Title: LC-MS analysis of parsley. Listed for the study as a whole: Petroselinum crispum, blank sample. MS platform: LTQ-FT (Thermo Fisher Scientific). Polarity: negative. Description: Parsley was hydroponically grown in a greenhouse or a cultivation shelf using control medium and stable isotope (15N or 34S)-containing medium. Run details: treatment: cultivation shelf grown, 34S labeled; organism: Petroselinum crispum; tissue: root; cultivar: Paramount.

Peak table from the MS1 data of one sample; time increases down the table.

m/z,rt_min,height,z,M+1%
800.2801,56.64,7.3e5,1,32
798.2860,56.64,9.4e4,1,37
955.4892,56.76,6.6e5,1,46
1001.4942,56.76,2.1e5,1,51
417.1753,57.00,8.5e4,1,18
831.2341,57.04,8.4e4,1,38
726.2703,57.25,1.7e5,1,33
800.2801,57.70,1.8e6,1,33
798.2849,57.70,2.1e5,1,37
740.2489,58.11,4.1e5,1,29
774.2918,58.44,1.0e5,1,33
743.2590,58.51,3.8e5,1,29
566.2341,58.51,9.8e4,1,26
800.2804,58.63,2.9e5,1,32
466.2445,59.13,1.5e5,1,23
766.3118,59.26,9.9e5,1,31
582.2289,59.51,1.4e5,1,27
784.2858,59.93,1.3e5,1,32
800.2812,60.22,1.0e5,1,36
434.2182,60.30,1.3e5,1,22
582.2288,60.34,1.2e5,1,28
564.2184,60.39,9.3e4,1,26
637.2710,60.43,9.6e4,1,27
568.2496,60.51,1.4e5,1,25
800.2810,61.06,9.0e4,1,33
728.2858,61.61,1.7e5,1,32
638.2546,61.69,3.7e5,1,24
451.2447,61.69,2.6e5,1,20
784.2860,61.77,9.3e4,1,35
800.2819,62.05,4.4e5,1,32
1133.4302,62.15,2.6e5,1,33
1133.4068,62.15,9.6e4,-,-
1131.4832,62.19,1.2e6,1,65
1132.9857,62.19,7.8e4,-,-
566.2339,62.23,1.6e7,1,25
1133.4752,62.23,1.0e7,1,57
564.2387,62.23,9.5e5,1,24
1416.1087,62.23,1.3e5,2,148
308.0724,62.27,5.0e5,-,-
1133.9815,62.27,2.5e5,1,27
784.2880,62.38,2.2e5,1,34
784.2849,63.20,4.2e5,1,31
509.2126,63.28,1.3e5,1,22
727.2642,63.58,1.3e5,1,31
566.2337,63.79,2.8e5,1,24
596.2445,64.38,9.6e4,-,-
784.2853,64.42,2.5e5,1,30
727.2645,64.59,1.1e5,1,33
1336.6724,64.75,7.7e4,1,74
1001.4941,64.78,2.4e6,1,54
955.4884,64.82,1.5e6,1,47
955.9927,64.82,1.3e5,1,27
568.2496,65.20,1.1e5,1,27
596.2443,65.29,1.3e5,1,27
750.3170,66.18,7.8e5,1,30
859.2810,66.23,1.4e5,1,49
634.2955,67.51,7.3e5,1,27
564.2182,67.72,1.7e5,1,25
575.2242,67.93,2.1e5,1,25
925.4797,68.22,1.4e5,1,50
625.2069,68.26,4.0e5,1,33
671.2126,68.26,1.7e5,1,34
688.2025,68.26,9.3e4,1,32
550.2391,68.90,2.2e5,1,25
622.2596,69.29,2.9e5,1,27
552.2547,69.46,1.6e5,1,27
712.2911,69.50,1.3e5,1,32
634.2958,69.88,1.1e6,1,28
793.4375,69.88,1.8e5,1,37
839.4430,69.88,1.1e5,1,44
550.2391,70.24,1.3e7,1,25
1101.4444,70.24,4.7e5,1,23
308.0725,70.24,3.5e5,1,9
1101.4861,70.28,1.2e7,1,61
1099.4927,70.28,1.8e6,1,57
548.2441,70.28,8.5e5,1,25
1113.4536,70.28,1.6e5,1,62
562.2038,70.43,1.3e5,1,25
648.3122,70.59,1.6e5,1,29
669.1971,71.10,1.1e5,1,39
387.2286,71.48,2.3e5,1,20
775.4645,71.52,9.2e4,1,43
493.2177,71.60,1.0e5,1,21
721.3634,71.65,5.0e5,1,31
405.2393,72.68,9.7e4,1,22
251.0712,72.88,4.0e5,-,-
251.0711,73.12,2.3e6,1,11
503.1495,73.12,9.7e5,1,32
401.2079,73.34,2.0e5,1,22
405.2393,74.17,8.3e4,1,24
983.3129,74.52,1.3e5,1,57
403.2238,74.86,8.7e4,1,21
937.3072,74.94,1.1e5,1,55
528.2084,75.05,2.8e5,1,23
511.2183,75.05,1.7e5,1,23
433.1867,75.05,1.2e5,1,20
501.1895,75.10,1.4e5,1,20
727.2381,75.45,2.3e6,1,43
937.3074,75.70,2.6e5,1,59
677.3754,75.82,2.2e5,1,33
